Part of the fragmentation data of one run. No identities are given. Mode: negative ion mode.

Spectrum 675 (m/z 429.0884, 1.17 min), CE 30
191.055 100
319.005 9

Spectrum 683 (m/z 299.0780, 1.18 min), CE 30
126.904 100

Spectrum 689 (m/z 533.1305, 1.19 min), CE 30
191.057 100

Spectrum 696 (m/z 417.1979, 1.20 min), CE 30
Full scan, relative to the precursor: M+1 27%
131.044 100

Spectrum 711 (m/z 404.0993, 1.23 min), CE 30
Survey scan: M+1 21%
161.025 100
179.034 82

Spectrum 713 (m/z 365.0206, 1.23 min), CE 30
260.316 100

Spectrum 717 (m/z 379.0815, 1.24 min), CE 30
248.598 100

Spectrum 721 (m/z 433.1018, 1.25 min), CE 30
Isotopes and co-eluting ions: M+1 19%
125.022 26
168.005 100
433.100 42

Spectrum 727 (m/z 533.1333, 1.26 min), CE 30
191.056 100

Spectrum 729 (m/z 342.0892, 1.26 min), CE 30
136.050 100

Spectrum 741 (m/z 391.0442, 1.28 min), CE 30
216.990 100

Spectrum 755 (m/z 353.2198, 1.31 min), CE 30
107.050 2
109.029 1
111.045 2
127.040 3
133.029 2
134.037 9
135.019 2
135.045 86
135.118 3
161.024 3
173.045 4
179.035 34
191.056 100
191.133 3
191.152 3
191.230 1

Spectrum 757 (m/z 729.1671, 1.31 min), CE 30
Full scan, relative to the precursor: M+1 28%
375.069 100

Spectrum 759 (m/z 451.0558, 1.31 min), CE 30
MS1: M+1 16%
135.045 32
191.055 100
353.092 16

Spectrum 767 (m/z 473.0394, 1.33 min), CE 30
135.043 25
179.035 93
191.056 100
201.015 41
375.069 45

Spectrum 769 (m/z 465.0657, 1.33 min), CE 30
135.044 70
179.035 86
191.055 92
201.019 70
375.071 100

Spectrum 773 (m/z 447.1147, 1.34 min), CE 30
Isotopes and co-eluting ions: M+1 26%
152.010 100
447.118 46

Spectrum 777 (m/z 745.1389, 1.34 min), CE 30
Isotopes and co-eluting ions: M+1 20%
200.798 3
309.078 5
375.069 33
391.042 100

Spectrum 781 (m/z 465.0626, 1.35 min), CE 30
110.973 16
179.035 57
191.055 35
201.017 46
375.070 100

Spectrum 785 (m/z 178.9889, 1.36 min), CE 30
136.376 100

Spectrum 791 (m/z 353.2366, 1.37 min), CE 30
107.050 2
111.044 3
127.039 3
133.029 2
134.037 9
135.045 80
135.107 2
155.035 2
161.024 4
173.045 2
179.035 35
191.056 100
191.136 3
191.149 2

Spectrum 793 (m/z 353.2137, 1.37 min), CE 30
107.050 2
111.045 2
127.040 3
133.029 1
134.037 9
135.045 86
135.106 1
135.115 1
135.123 1
155.035 2
161.024 4
173.045 4
179.035 33
191.056 100
191.140 3
191.149 2

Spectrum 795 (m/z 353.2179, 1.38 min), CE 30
107.050 1
111.045 2
127.040 4
133.029 1
134.037 9
135.045 84
135.107 2
135.114 1
135.122 1
155.034 2
161.024 4
173.045 3
179.035 35
191.056 100
191.139 3
191.149 1
191.158 1

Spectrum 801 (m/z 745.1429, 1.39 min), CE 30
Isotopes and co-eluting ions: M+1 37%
353.087 12
375.070 23
391.043 100
444.349 6

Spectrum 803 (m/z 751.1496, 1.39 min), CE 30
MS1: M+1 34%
375.070 100

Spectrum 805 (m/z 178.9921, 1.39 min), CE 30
135.045 100

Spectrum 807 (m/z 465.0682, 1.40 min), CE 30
135.047 43
179.034 41
191.055 74
201.018 50
375.070 100

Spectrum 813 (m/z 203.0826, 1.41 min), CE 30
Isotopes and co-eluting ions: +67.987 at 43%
116.049 100

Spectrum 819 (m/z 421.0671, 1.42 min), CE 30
135.045 18
157.026 20
179.035 43
191.056 10
201.017 100
259.031 13
375.071 100

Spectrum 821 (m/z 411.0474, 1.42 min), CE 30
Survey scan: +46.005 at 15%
135.045 43
201.019 100
356.847 13
375.071 94

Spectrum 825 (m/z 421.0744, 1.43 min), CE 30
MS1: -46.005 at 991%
135.045 13
157.025 13
179.035 47
201.017 98
259.028 16
375.070 100

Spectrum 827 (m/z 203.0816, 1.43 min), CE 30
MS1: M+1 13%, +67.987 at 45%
116.051 100

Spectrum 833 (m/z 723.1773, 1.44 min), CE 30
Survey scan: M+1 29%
100.135 18
179.035 26
191.057 52
353.090 100

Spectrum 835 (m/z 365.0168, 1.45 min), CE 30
210.994 100

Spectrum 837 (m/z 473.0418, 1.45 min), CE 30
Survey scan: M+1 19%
135.045 28
173.045 35
179.034 78
191.056 100
201.013 28
375.070 66

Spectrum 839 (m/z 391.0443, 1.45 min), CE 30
134.036 31
135.044 49
179.036 55
216.992 100
291.195 11

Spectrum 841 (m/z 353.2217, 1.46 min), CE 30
107.050 2
111.045 2
127.040 3
133.029 1
134.037 9
135.045 80
135.113 2
135.125 2
155.034 2
161.024 3
171.029 1
173.045 3
179.035 34
191.056 100
191.140 3
191.149 2

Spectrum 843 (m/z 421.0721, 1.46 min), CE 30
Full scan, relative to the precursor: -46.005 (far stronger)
135.045 17
157.025 13
179.035 29
201.017 94
375.070 100

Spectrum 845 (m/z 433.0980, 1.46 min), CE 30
149.994 18
168.005 97
327.523 15
433.103 100

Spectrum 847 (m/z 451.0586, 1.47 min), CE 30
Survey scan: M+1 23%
135.045 21
179.036 36
191.056 100

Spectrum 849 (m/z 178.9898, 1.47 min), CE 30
134.039 100

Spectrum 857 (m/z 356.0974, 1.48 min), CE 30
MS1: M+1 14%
135.043 100

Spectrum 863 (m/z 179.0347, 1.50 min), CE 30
134.036 100

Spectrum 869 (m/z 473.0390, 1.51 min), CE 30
135.045 71
173.047 17
179.035 78
191.056 100
375.066 88

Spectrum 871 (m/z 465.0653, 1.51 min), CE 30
179.034 84
191.056 69
201.018 79
375.072 100

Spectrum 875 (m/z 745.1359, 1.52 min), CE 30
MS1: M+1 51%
266.483 7
353.091 12
375.071 33
391.045 100

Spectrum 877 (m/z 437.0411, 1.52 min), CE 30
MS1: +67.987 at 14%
216.990 82
234.992 44
262.987 33
275.015 85
391.037 100

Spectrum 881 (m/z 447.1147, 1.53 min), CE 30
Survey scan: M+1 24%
152.012 100
447.115 63

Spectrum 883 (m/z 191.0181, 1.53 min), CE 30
149.550 100

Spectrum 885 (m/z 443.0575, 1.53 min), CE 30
135.045 36
179.037 62
191.055 100
201.017 48
375.071 98

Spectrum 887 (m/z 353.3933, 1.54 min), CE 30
107.050 2
111.045 3
127.039 3
134.037 12
135.045 91
135.117 4
135.131 2
155.035 1
161.024 5
173.046 3
179.035 33
191.056 100
191.140 4
191.158 1

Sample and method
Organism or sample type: Ipomoea batatas
Instrument: Shimadzu LCMS-9030
Sample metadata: strain: Blesbok; method: reversed-phase C18, negative mode, Shimadzu LCMS-9030 qTOF; extract: 80% methanol; material: leaves; sample source: leaves Biological Replication
Data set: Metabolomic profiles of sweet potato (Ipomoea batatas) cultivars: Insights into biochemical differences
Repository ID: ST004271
